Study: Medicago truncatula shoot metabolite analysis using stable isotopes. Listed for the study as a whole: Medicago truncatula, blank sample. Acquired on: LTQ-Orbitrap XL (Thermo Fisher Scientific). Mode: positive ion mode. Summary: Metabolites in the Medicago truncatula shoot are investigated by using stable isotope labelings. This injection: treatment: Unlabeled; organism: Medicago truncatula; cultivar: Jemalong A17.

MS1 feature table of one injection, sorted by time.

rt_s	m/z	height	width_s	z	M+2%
788	268.104	3.3e6	7	1	1
796	270.155	1.4e6	14	1	1
796	253.128	1.1e6	14	1	-
796	275.110	8.9e5	14	1	-
796	132.102	7.3e5	10	-	-
798	321.099	3.6e6	12	2	-
798	641.191	9.8e5	12	1	8
823	418.135	1.1e6	10	1	2
825	221.092	3.9e6	9	1	1
825	203.082	1.2e6	9	1	-
827	282.155	9.4e5	16	1	2
831	306.101	7.7e6	8	1	5
846	289.126	1.4e6	8	1	-
846	267.144	1.3e6	10	1	-
850	245.100	2.9e6	8	1	1
850	464.202	1.9e6	8	2	-
850	353.147	1.8e6	8	2	-
850	242.091	1.6e6	10	2	-
850	223.118	1.6e6	10	1	1
850	240.145	1.3e6	10	1	-
850	467.211	9.5e5	8	1	-
856	342.141	3.3e6	10	1	1
863	328.197	1.4e6	11	1	-
865	153.041	7.7e5	11	1	3
887	298.186	9.1e5	9	1	-
890	322.114	9.3e5	11	1	-
896	308.134	1.2e6	11	1	-
898	452.177	7.5e5	11	1	-
909	166.086	1.5e6	9	1	-
915	120.081	6.7e6	6	1	1
917	166.086	8.8e7	7	1	-
917	120.081	1.1e7	5	1	-
917	167.090	8.5e6	9	1	1
917	564.266	1.1e6	7	1	-
917	331.166	7.5e5	7	1	-
919	488.167	7.7e5	9	1	-
921	460.182	2.3e6	9	1	2
921	323.088	1.0e6	12	1	-
924	312.129	3.2e6	9	1	2
924	317.085	9.6e5	11	1	2
924	355.150	9.4e5	9	1	-
933	200.092	2.1e6	8	1	-
942	320.109	1.1e6	10	1	-
945	355.150	1.9e6	10	1	1
945	220.118	7.4e5	8	-	-
949	392.102	1.1e6	7	1	4
951	220.118	6.2e6	9	1	1
951	242.100	1.0e6	9	1	-
951	335.145	9.6e5	11	1	1
954	221.092	2.3e6	18	1	1
958	281.150	5.1e6	9	1	1
960	449.130	7.4e5	9	1	-
965	220.082	1.1e6	10	1	-
969	259.116	1.1e6	8	1	-
969	256.107	8.3e5	8	2	-
971	408.129	1.8e6	8	1	-
982	314.181	2.2e7	9	1	1
982	392.101	1.4e7	8	1	4
982	319.137	1.1e7	9	1	1
982	342.213	8.2e6	13	1	1
982	135.102	5.3e6	8	1	1
982	297.155	2.5e6	9	1	1
982	158.081	2.4e6	8	-	-
982	168.055	8.8e5	9	2	-
987	158.081	2.8e6	13	1	1
989	332.134	1.2e6	10	1	-
1002	356.156	8.1e5	11	1	-
1006	326.145	2.0e6	11	1	-
1006	353.145	7.7e5	18	1	2
1024	342.176	4.3e6	10	1	1
1024	347.132	2.0e6	10	1	2
1024	325.150	8.9e5	10	1	-
1034	298.097	8.9e5	9	1	-
1036	355.114	1.2e6	8	1	-
1038	353.135	1.1e6	10	1	-
1040	388.124	7.5e5	10	1	-
1044	307.169	7.5e5	11	1	5
1048	326.145	1.5e7	11	1	2
1048	331.100	4.3e6	11	1	1
1048	634.256	2.8e6	7	1	5
1048	639.212	1.8e6	7	1	5
1048	291.108	1.4e6	7	1	-
1048	194.550	1.2e6	11	2	-
1048	231.050	9.8e5	11	1	-
1048	328.092	9.1e5	7	2	-
1057	356.156	1.0e6	11	1	-
1064	188.071	8.8e5	6	-	-
1066	386.203	8.2e5	8	1	-
1066	209.140	7.1e5	8	1	-
1067	206.101	4.4e6	5	1	1
1067	345.131	4.4e6	10	1	1
1069	549.221	1.9e6	6	1	4
1069	573.266	1.2e6	6	1	4
1069	543.220	7.1e5	6	1	-
1070	205.097	8.4e7	8	1	1
1070	188.071	2.0e7	8	1	1
1070	409.188	7.2e6	8	1	3
1073	569.271	2.8e6	8	1	4
1073	601.261	8.9e5	7	1	5
1075	382.208	9.3e5	8	1	-
